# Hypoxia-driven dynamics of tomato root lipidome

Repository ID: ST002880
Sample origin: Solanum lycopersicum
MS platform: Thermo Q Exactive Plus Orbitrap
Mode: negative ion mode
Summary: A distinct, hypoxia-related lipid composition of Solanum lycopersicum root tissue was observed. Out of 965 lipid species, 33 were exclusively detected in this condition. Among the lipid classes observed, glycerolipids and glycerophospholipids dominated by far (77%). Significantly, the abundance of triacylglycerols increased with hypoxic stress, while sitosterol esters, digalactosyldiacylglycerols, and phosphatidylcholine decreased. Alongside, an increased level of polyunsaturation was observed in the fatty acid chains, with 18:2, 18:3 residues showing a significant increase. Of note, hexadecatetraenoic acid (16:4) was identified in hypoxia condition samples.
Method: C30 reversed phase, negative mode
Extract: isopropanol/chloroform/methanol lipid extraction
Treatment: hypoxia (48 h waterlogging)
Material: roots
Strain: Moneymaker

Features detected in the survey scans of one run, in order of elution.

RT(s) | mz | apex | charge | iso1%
2144 | 113.987 | 7.7e5 | - | -
2164 | 113.987 | 8.2e5 | - | -
2165 | 132.922 | 1.3e6 | - | -
2172 | 100.932 | 7.7e5 | - | -
2184 | 100.932 | 8.2e5 | - | -
2213 | 100.932 | 7.9e5 | - | -
2221 | 113.987 | 8.4e5 | - | -
2249 | 271.016 | 1.7e6 | - | -
2249 | 113.987 | 8.6e5 | - | -
2250 | 100.932 | 8.1e5 | - | -
2260 | 132.922 | 1.2e6 | - | -
2260 | 113.987 | 7.8e5 | - | -
2266 | 100.932 | 7.3e5 | - | -
2280 | 113.987 | 8.0e5 | - | -
2280 | 100.932 | 7.3e5 | - | -
2288 | 113.987 | 7.8e5 | - | -
2299 | 113.987 | 8.1e5 | - | -
2304 | 180.972 | 2.2e6 | 1 | 4
2306 | 100.932 | 3.6e6 | - | -
2307 | 117.927 | 1.5e6 | 1 | 7
2307 | 160.917 | 1.2e6 | 1 | 2
2309 | 117.935 | 1.2e6 | - | -
2311 | 222.878 | 1.2e6 | 1 | 2
2311 | 113.925 | 8.5e5 | - | -
2311 | 220.877 | 8.3e5 | - | -
2311 | 219.878 | 8.0e5 | - | -
2311 | 216.879 | 7.5e5 | - | -
2314 | 132.922 | 6.2e6 | - | -
2314 | 100.932 | 4.3e6 | - | -
2314 | 258.901 | 3.5e6 | - | -
2314 | 116.920 | 2.0e6 | 1 | 8
2314 | 200.858 | 1.6e6 | - | -
2314 | 117.927 | 1.6e6 | 1 | 7
2315 | 142.928 | 8.8e5 | 1 | 3
2320 | 117.935 | 1.1e6 | - | -
2325 | 116.920 | 1.4e6 | - | -
2330 | 100.932 | 2.6e6 | - | -
2337 | 142.928 | 7.3e5 | - | -
2338 | 100.932 | 2.7e6 | - | -
2338 | 116.920 | 1.6e6 | - | -
2342 | 116.920 | 1.4e6 | - | -
2345 | 116.920 | 1.3e6 | - | -
2346 | 100.932 | 2.5e6 | - | -
2351 | 116.920 | 1.5e6 | - | -
2353 | 116.920 | 1.1e6 | - | -
2355 | 116.920 | 1.1e6 | - | -
2360 | 116.920 | 1.4e6 | - | -
2362 | 132.922 | 4.1e6 | - | -
2363 | 116.920 | 1.2e6 | - | -
2371 | 134.893 | 8.0e5 | - | -
2375 | 100.932 | 2.6e6 | - | -
2375 | 116.920 | 1.6e6 | - | -
2384 | 116.920 | 1.2e6 | - | -
2390 | 132.922 | 4.5e6 | - | -
2396 | 116.919 | 1.4e6 | - | -
2397 | 100.932 | 2.5e6 | - | -
2401 | 116.920 | 1.3e6 | - | -
2402 | 100.932 | 2.5e6 | - | -
2407 | 100.932 | 2.5e6 | - | -
2407 | 116.920 | 1.5e6 | - | -
2415 | 142.928 | 7.2e5 | - | -
2415 | 116.920 | 1.5e6 | - | -
2417 | 100.932 | 2.6e6 | - | -
2422 | 116.920 | 1.5e6 | - | -
2435 | 116.920 | 1.2e6 | - | -
2436 | 132.922 | 4.4e6 | - | -
2436 | 100.932 | 2.6e6 | - | -
2440 | 100.932 | 2.5e6 | - | -
2444 | 142.928 | 7.4e5 | - | -
2450 | 100.932 | 2.7e6 | - | -
2450 | 116.920 | 1.5e6 | - | -
2450 | 142.928 | 7.2e5 | - | -
2454 | 116.920 | 1.5e6 | - | -
